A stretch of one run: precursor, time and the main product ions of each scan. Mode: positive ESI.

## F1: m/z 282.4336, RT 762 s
{"MZ": [107.1242, 109.0897, 111.1146, 114.0732, 121.1206, 123.1489, 135.1379, 137.1401, 139.1116, 149.1143, 151.1224, 153.0527, 163.1153, 167.1055, 171.1319, 177.0396, 178.1444, 179.1937, 191.1447, 198.1970, 199.1237, 221.1923, 245.2140, 246.1781, 247.2021, 248.2233, 263.1611, 264.2280, 265.2283, 266.2307], "height": [47, 114, 58, 44, 71, 92, 228, 75, 53, 183, 65, 134, 171, 82, 44, 101, 47, 81, 131, 62, 44, 51, 250, 74, 966, 185, 507, 145, 1000, 157]}

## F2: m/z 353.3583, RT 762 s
{"MZ": [106.9280, 137.0213, 142.1469, 166.0218, 169.8967, 175.1159, 191.0534, 195.0205, 205.0520, 212.0202, 237.1305, 254.9907, 256.0027, 259.1157, 264.9891, 269.0533, 278.0783, 278.8662, 293.1143, 305.0219, 305.2803, 306.0835, 311.1468, 325.1468, 330.0219, 333.3026, 334.1424, 335.0306, 336.1169, 336.3656], "height": [129, 181, 173, 285, 91, 89, 172, 72, 69, 68, 382, 441, 197, 213, 64, 167, 173, 208, 74, 197, 126, 46, 98, 203, 183, 66, 1000, 152, 174, 281]}

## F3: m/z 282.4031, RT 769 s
{"MZ": [101.0820, 109.1006, 121.1140, 123.0962, 125.0648, 134.0656, 135.0145, 137.1655, 149.1097, 152.8744, 163.1562, 165.1185, 166.9934, 171.1418, 176.8967, 183.1674, 190.9591, 191.1574, 193.0052, 197.1395, 204.8626, 209.0621, 212.1747, 225.1871, 226.0812, 239.0646, 245.1837, 246.1391, 246.8360, 247.2259, 248.1180, 263.1703, 264.1102, 264.3076, 265.2144, 266.1546], "height": [50, 72, 60, 124, 120, 86, 102, 110, 165, 64, 62, 73, 69, 62, 49, 57, 50, 100, 180, 46, 46, 58, 44, 63, 55, 61, 360, 98, 52, 675, 53, 1000, 96, 59, 659, 44]}

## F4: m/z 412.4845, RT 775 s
{"MZ": [170.0956, 182.1307, 196.0621, 213.1442, 214.0945, 217.1819, 225.1196, 231.0895, 269.1407, 285.1292, 286.1450, 287.1605, 300.2400, 313.2268, 324.1481, 329.3664, 355.2561, 365.3170, 371.2102, 383.2816, 384.2677, 385.2010, 393.2632, 394.3055, 395.2932], "height": [104, 113, 45, 58, 260, 61, 48, 53, 88, 63, 45, 46, 68, 45, 48, 42, 158, 46, 46, 85, 142, 55, 488, 1000, 364]}

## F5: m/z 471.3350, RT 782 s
{"MZ": [213.1089, 214.2028, 215.1823, 259.1313, 281.9375, 282.2536, 300.2390, 301.0939, 301.3074, 315.1213, 317.2209, 318.1101, 325.2707, 326.0152, 337.1036, 349.2416, 350.2093, 359.1809, 391.3022, 392.2575, 398.2017, 409.2616, 411.1468, 425.2725, 427.2381, 434.1185, 435.3276, 436.2111, 441.1381, 452.3910, 453.2026, 454.2120, 455.1910, 455.4239, 461.6679, 469.5161], "height": [81, 1000, 204, 60, 59, 68, 180, 71, 70, 71, 58, 58, 61, 68, 68, 65, 71, 81, 735, 249, 90, 84, 64, 80, 155, 70, 96, 83, 106, 312, 214, 166, 143, 92, 76, 72]}

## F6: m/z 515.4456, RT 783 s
{"MZ": [301.2345, 309.3284, 347.3214, 371.1846, 395.2793, 396.2954, 397.3159, 412.1479, 415.1661, 435.3105, 436.3494, 437.5222, 442.7103, 455.4015, 459.2675, 478.2258, 479.3075, 495.3412, 496.3360, 497.2330, 498.3589, 499.2601], "height": [77, 58, 75, 59, 1000, 294, 52, 47, 44, 337, 63, 47, 59, 41, 43, 43, 76, 81, 172, 222, 73, 69]}

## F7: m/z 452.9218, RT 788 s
{"MZ": [172.1604, 184.2037, 310.3749, 312.3849, 313.3552], "height": [60, 59, 112, 1000, 218]}

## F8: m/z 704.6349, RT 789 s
{"MZ": [232.1120, 350.1761, 351.1548, 368.2033, 477.2966, 478.2741, 577.3020, 578.2847, 667.3534], "height": [157, 1000, 164, 113, 221, 50, 901, 255, 43]}

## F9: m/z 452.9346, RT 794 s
{"MZ": [172.2111, 184.1826, 309.1230, 310.3663, 312.3326, 313.3870, 411.2605, 413.1907], "height": [113, 65, 63, 90, 1000, 267, 71, 60]}

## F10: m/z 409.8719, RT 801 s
{"MZ": [125.1193, 126.1608, 157.1257, 171.1181, 173.1865, 175.1323, 180.9904, 191.0567, 193.0967, 201.1256, 210.9805, 213.0294, 215.1275, 219.1491, 224.9206, 225.1173, 231.1733, 239.0528, 249.1431, 265.1186, 266.1742, 267.0843, 268.1631, 277.2625, 279.2204, 293.1674, 304.1712, 307.2360, 313.1662, 321.1447, 349.2517, 365.3030, 373.1971, 391.2403, 392.3142, 393.2549], "height": [588, 65, 75, 246, 71, 107, 60, 161, 72, 104, 105, 105, 145, 71, 62, 73, 74, 66, 650, 751, 98, 612, 94, 82, 75, 92, 86, 170, 67, 242, 58, 75, 189, 691, 176, 1000]}

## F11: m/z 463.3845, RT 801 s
{"MZ": [195.0811, 208.0470, 254.2406, 263.1664, 317.1978, 319.1837, 335.2854, 355.2244, 356.1335, 364.2728, 365.2491, 367.1258, 384.2341, 390.8031, 405.4166, 416.2993, 418.2900, 419.3027, 421.3077, 427.3503, 429.2132, 430.2540, 431.3926, 432.2054, 434.1465, 434.6692, 435.1814, 437.1591, 443.2955, 444.2219, 444.9233, 445.3488, 446.3167, 447.2176, 447.3611, 458.5260], "height": [105, 108, 88, 77, 105, 73, 96, 1000, 116, 79, 79, 97, 95, 147, 97, 93, 105, 220, 77, 76, 355, 792, 86, 74, 89, 87, 93, 72, 214, 212, 123, 358, 163, 210, 102, 96]}

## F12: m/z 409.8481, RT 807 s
{"MZ": [125.0896, 185.1065, 195.1330, 208.9387, 211.1853, 212.0481, 213.0855, 216.2210, 223.0779, 225.1377, 249.1620, 255.1460, 256.1430, 265.1351, 266.0676, 267.1265, 268.1186, 269.1072, 283.1170, 284.1123, 285.1015, 307.1640, 311.2104, 321.2035, 339.0681, 349.2727, 366.2027, 367.2988, 373.2656, 380.3339, 381.2840, 382.3107, 390.2003, 391.2805, 392.2956, 393.3209], "height": [349, 138, 163, 130, 127, 131, 188, 144, 195, 164, 451, 154, 131, 638, 211, 562, 184, 151, 192, 465, 220, 150, 125, 518, 145, 143, 150, 129, 147, 148, 125, 179, 239, 1000, 188, 896]}

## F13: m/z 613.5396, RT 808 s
{"MZ": [317.1447, 331.1027, 335.1935, 336.1712, 595.3223, 597.4094], "height": [119, 72, 1000, 128, 107, 63]}

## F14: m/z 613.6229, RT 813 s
{"MZ": [282.2405, 287.1450, 299.1448, 301.2262, 302.2030, 313.2155, 314.0291, 317.2125, 318.2739, 319.2158, 331.1250, 332.1949, 334.2846, 335.1503, 336.1868, 337.1804, 338.1664, 415.1603, 447.1986, 449.2209, 497.2352, 538.3559, 545.2366, 546.4801, 568.2534, 570.3864, 575.2468, 577.3966, 579.7731, 594.2097, 594.5391, 595.3900, 596.2378, 596.4682, 597.3665, 611.3798], "height": [78, 138, 429, 163, 82, 204, 106, 216, 117, 155, 951, 151, 89, 1000, 142, 317, 114, 109, 118, 94, 80, 87, 292, 82, 78, 76, 78, 89, 86, 114, 145, 413, 193, 138, 440, 84]}

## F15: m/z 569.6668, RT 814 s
{"MZ": [159.0744, 195.0551, 197.0441, 261.0599, 270.1465, 287.1085, 288.0602, 327.1892, 335.1706, 371.2146, 397.2617, 423.2781, 429.2238, 448.2719, 456.2093, 457.2633, 467.3118, 497.1861, 508.1795, 508.4635, 509.2476, 515.3108, 522.1906, 524.2598, 527.3356, 531.3365, 532.2155, 533.3823, 539.2355, 550.2027, 550.5266, 551.2910, 551.5174, 552.2720, 552.6559, 553.3300], "height": [123, 358, 108, 126, 113, 943, 196, 107, 1000, 268, 154, 160, 147, 170, 114, 107, 165, 111, 155, 222, 122, 107, 128, 160, 338, 481, 160, 223, 208, 261, 217, 360, 221, 473, 111, 217]}

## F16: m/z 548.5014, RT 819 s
{"MZ": [282.2573, 292.2192, 293.2294, 300.2904, 301.2595, 309.2363, 318.2836, 319.2572, 338.3279, 356.3106, 398.3480, 399.3398, 530.4773, 531.4503], "height": [240, 1000, 162, 296, 68, 45, 150, 41, 43, 96, 165, 47, 206, 52]}

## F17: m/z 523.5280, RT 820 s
{"MZ": [173.1808, 211.0718, 248.2478, 249.0914, 266.1951, 267.2602, 268.1731, 270.2861, 300.2454, 308.1851, 310.1484, 323.1159, 324.3755, 338.0556, 351.1467, 353.2336, 372.1434, 377.3969, 410.1702, 412.3535, 453.4186, 463.2634, 464.3175, 477.2374, 479.2433, 488.2737, 489.2374, 493.2939, 496.7726, 502.1962, 503.4413, 504.4183, 505.2093, 505.4234, 506.5363, 512.7094], "height": [130, 337, 142, 142, 1000, 162, 99, 136, 414, 137, 80, 80, 107, 124, 99, 108, 109, 102, 123, 87, 151, 618, 336, 128, 108, 170, 86, 83, 172, 141, 197, 460, 350, 210, 313, 80]}

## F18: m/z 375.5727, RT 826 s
{"MZ": [157.0871, 195.1332, 207.1150, 209.0807, 211.1483, 221.0693, 223.1056, 224.2324, 235.1355, 249.1484, 250.1443, 251.1573, 252.1962, 263.1263, 277.1912, 291.1307, 305.2155, 306.1403], "height": [136, 51, 57, 171, 71, 65, 325, 58, 89, 1000, 343, 550, 102, 64, 249, 100, 68, 49]}

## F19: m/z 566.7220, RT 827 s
{"MZ": [341.3098, 342.3206, 359.2701, 360.2834, 385.7916, 386.2959, 386.8154, 387.2611, 387.7556, 388.2308, 388.7268, 389.2275, 415.2010, 417.2204, 507.2245], "height": [975, 231, 53, 40, 61, 119, 69, 1000, 386, 565, 152, 52, 49, 46, 78]}

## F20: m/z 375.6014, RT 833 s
{"MZ": [157.0618, 159.0564, 169.0703, 183.1240, 195.0834, 199.1105, 209.0881, 211.0728, 221.1025, 223.1355, 225.1583, 234.1589, 235.1587, 249.1133, 250.1359, 251.1341, 252.1473, 263.0584, 266.0853, 276.2000, 277.1856, 278.3292, 291.1749, 305.1353], "height": [54, 53, 43, 43, 69, 58, 119, 83, 58, 246, 51, 62, 103, 1000, 376, 652, 119, 58, 51, 43, 117, 43, 87, 124]}

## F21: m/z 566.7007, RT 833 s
{"MZ": [296.2839, 298.2492, 313.2017, 327.1447, 341.3115, 342.2748, 356.8735, 357.2468, 379.1215, 385.6747, 387.2557, 387.7326, 388.2899, 388.7014, 415.2737, 491.2769, 496.3757, 507.2744, 508.4771, 519.3156, 521.3683, 532.3809, 538.2406, 547.3768, 548.4188, 549.1694, 549.4994, 550.3967, 550.9580, 551.3785], "height": [54, 77, 170, 91, 183, 80, 41, 46, 51, 50, 291, 225, 139, 52, 61, 46, 49, 54, 48, 47, 123, 52, 46, 162, 121, 42, 73, 76, 86, 1000]}

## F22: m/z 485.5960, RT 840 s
{"MZ": [156.9024, 198.1195, 201.9908, 214.0219, 227.1468, 227.9908, 232.8654, 255.1616, 256.1361, 265.1151, 270.9638, 277.0632, 285.2093, 311.2384, 329.2168, 337.2733, 344.0609, 359.1830, 361.2719, 368.2092, 373.1781, 379.1178, 380.2263, 382.8995, 401.2092, 413.2337, 441.3409, 448.7732, 462.3655, 463.0894, 466.2954, 466.8700, 467.3176, 469.2986, 475.8662, 478.6595], "height": [171, 173, 222, 249, 174, 175, 170, 1000, 175, 209, 170, 355, 165, 183, 185, 369, 245, 435, 336, 214, 203, 208, 392, 168, 200, 329, 398, 382, 207, 165, 597, 188, 245, 774, 263, 170]}

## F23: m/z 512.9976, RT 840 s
{"MZ": [256.2229, 257.3042, 282.2961, 300.2918, 301.2409, 494.5358, 495.3220], "height": [1000, 184, 97, 291, 56, 118, 54]}

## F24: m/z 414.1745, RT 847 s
{"MZ": [170.1222, 196.0864, 210.0901, 214.0746, 227.1899, 386.2845, 396.2788, 397.2552], "height": [117, 49, 52, 53, 42, 59, 1000, 242]}

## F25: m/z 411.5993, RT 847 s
{"MZ": [145.0528, 148.0889, 157.1198, 161.0760, 173.0367, 175.0737, 177.1244, 186.8371, 189.0647, 209.1429, 217.0479, 231.2008, 241.1638, 251.1096, 267.1003, 268.1490, 269.2327, 283.0986, 285.1619, 287.1382, 297.2039, 298.2267, 309.1930, 311.2612, 313.1075, 315.1205, 323.2184, 327.0241, 340.2316, 341.1225, 342.2096, 353.1711, 383.3600, 393.2756, 394.2196, 395.2705], "height": [162, 120, 134, 211, 164, 203, 151, 123, 176, 125, 118, 146, 173, 246, 155, 124, 234, 126, 591, 904, 191, 313, 260, 140, 150, 212, 203, 120, 145, 283, 162, 189, 156, 1000, 333, 744]}

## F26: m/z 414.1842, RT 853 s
{"MZ": [170.0973, 196.1591, 210.1297, 219.1355, 303.2148, 386.1801, 394.3439, 395.3651, 396.2523, 397.2569], "height": [125, 58, 46, 41, 106, 71, 110, 282, 1000, 199]}

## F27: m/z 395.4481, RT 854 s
{"MZ": [173.2082, 199.0583, 201.1441, 209.1056, 210.1256, 211.1084, 213.1638, 227.2014, 237.0804, 241.1106, 251.1895, 252.1281, 253.2236, 255.1988, 265.2608, 267.1886, 269.1521, 271.1729, 279.2289, 283.1616, 293.1922, 295.1488, 297.2026, 299.1950, 307.2255, 311.2085, 312.1603, 313.1980, 325.2107, 326.3654, 335.2447, 337.2683, 349.2061, 375.2791, 377.3158, 378.3235], "height": [43, 65, 112, 61, 50, 83, 44, 84, 99, 57, 295, 49, 104, 46, 61, 77, 505, 74, 58, 63, 332, 64, 79, 66, 92, 1000, 103, 51, 123, 53, 117, 61, 54, 67, 983, 155]}

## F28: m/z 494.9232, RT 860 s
{"MZ": [242.2966, 268.2994, 270.2941, 271.2895, 299.2793], "height": [154, 45, 1000, 195, 44]}

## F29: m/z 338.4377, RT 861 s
{"MZ": [106.0606, 134.1165, 135.1062, 254.1891, 266.1760, 266.8756, 267.1728, 268.1434, 280.0605, 282.1620, 296.2447], "height": [44, 1000, 73, 65, 195, 67, 406, 109, 64, 117, 45]}

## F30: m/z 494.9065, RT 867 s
{"MZ": [180.9847, 242.3032, 268.3200, 270.3043, 271.3282, 272.2932, 283.1431, 298.3256, 327.1165, 395.2117, 396.2700, 453.1743, 458.4289, 475.2952, 476.5205, 477.2788, 477.4865], "height": [78, 139, 48, 1000, 228, 50, 79, 147, 69, 182, 58, 86, 53, 109, 87, 89, 46]}

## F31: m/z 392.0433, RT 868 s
{"MZ": [148.9991, 149.9750, 166.9608, 260.7670, 279.0599], "height": [1000, 86, 177, 136, 430]}

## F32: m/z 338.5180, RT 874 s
{"MZ": [109.1341, 121.1168, 123.0792, 125.0671, 135.1153, 139.0969, 149.1236, 163.0965, 177.0973, 181.1261, 184.1334, 191.1137, 195.1412, 198.1539, 205.1224, 207.1665, 212.2255, 221.1629, 226.2867, 233.2229, 240.2620, 268.3177, 282.2888, 303.2949, 304.2819, 321.2706, 322.2563], "height": [76, 91, 71, 67, 69, 82, 140, 74, 73, 54, 55, 50, 43, 51, 45, 45, 43, 47, 44, 58, 64, 57, 69, 871, 192, 1000, 232]}

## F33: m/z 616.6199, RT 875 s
{"MZ": [195.0420, 262.1505, 270.1704, 289.0910, 300.3004, 309.2274, 315.1621, 318.2977, 321.2231, 333.1285, 335.1942, 336.2226, 337.3842, 338.2183, 359.1382, 360.2672, 361.3014, 365.1790, 377.2606, 399.1781, 415.7729, 496.0536, 500.3711, 501.3022, 544.5219, 558.4100, 579.2942, 581.2583, 596.0268, 596.5486, 597.3376, 597.6149, 598.3267, 598.5048, 599.4682, 614.5137], "height": [153, 94, 133, 101, 350, 210, 102, 106, 188, 293, 1000, 225, 287, 118, 140, 621, 107, 132, 96, 89, 147, 89, 81, 206, 91, 261, 94, 101, 114, 135, 440, 199, 318, 97, 210, 168]}

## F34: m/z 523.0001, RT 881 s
{"MZ": [268.3027, 270.3047, 296.3154, 298.3099, 299.3214], "height": [82, 1000, 45, 973, 229]}

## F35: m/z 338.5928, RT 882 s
{"MZ": [109.1151, 121.0925, 123.1503, 134.0706, 135.0904, 149.1682, 163.0879, 177.1871, 191.0733, 212.1251, 240.1712, 254.1774, 267.3217, 282.2389, 303.2493, 304.2375, 321.3215, 322.2808], "height": [82, 53, 45, 40, 94, 120, 86, 45, 61, 80, 49, 50, 42, 76, 836, 176, 1000, 161]}

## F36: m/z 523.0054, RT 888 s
{"MZ": [210.1468, 270.2857, 271.3162, 296.3467, 298.3363, 299.3531, 351.2365, 365.0220, 477.3846, 479.2415, 503.2822, 504.3801], "height": [53, 891, 109, 88, 1000, 238, 49, 41, 48, 57, 78, 73]}

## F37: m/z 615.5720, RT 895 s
{"MZ": [195.1483, 196.0073, 313.2046, 314.1039, 315.1795, 316.1843, 317.1741, 333.2875, 334.1612, 335.2066, 336.3201, 337.0585, 359.0388, 371.1644, 372.2492, 373.1710, 377.2789, 385.1381, 415.0536, 444.8037, 458.3919, 467.8083, 484.4047, 516.4222, 548.4581, 569.3684, 571.2321, 578.3198, 579.4391, 581.5658, 596.3967, 596.9656, 597.3629, 598.3611, 599.5422, 613.4667], "height": [163, 226, 283, 102, 143, 211, 127, 162, 130, 984, 282, 116, 117, 1000, 365, 149, 114, 119, 118, 125, 110, 131, 101, 138, 257, 174, 108, 281, 133, 231, 668, 132, 431, 338, 196, 292]}

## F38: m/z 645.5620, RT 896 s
{"MZ": [289.0845, 307.1779, 321.3608, 333.0244, 343.1836, 371.2353, 372.2137, 389.2364, 407.1357, 423.0530, 441.1505, 460.3252, 472.3033, 486.1790, 505.3894, 515.3421, 582.2934, 589.3971, 590.3112, 598.2591, 599.8510, 601.3899, 603.3476, 604.6158, 609.5475, 611.3418, 614.4866, 615.4871, 625.3104, 626.4599, 627.4581, 628.6088, 629.3377, 640.3660, 640.9282, 643.6676], "height": [355, 377, 568, 395, 389, 257, 338, 558, 259, 241, 601, 518, 257, 394, 408, 982, 294, 433, 256, 258, 252, 1000, 327, 331, 359, 393, 407, 347, 751, 282, 564, 361, 828, 265, 369, 690]}

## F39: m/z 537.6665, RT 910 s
{"MZ": [197.0747, 213.1157, 255.1162, 256.1334], "height": [185, 117, 1000, 116]}

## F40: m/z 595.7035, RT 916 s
{"MZ": [255.1336, 271.1240, 313.1768, 314.1824], "height": [344, 178, 1000, 154]}

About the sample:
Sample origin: Fungi
Instrument: amaZon X
Preparation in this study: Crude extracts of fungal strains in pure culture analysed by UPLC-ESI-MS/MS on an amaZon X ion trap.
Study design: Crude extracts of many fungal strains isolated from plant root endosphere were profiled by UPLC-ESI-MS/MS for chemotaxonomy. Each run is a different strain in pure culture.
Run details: material: crude extract of pure fungal culture; method: UPLC-ESI-MS/MS, amaZon X; setting: root endosphere isolate
Project: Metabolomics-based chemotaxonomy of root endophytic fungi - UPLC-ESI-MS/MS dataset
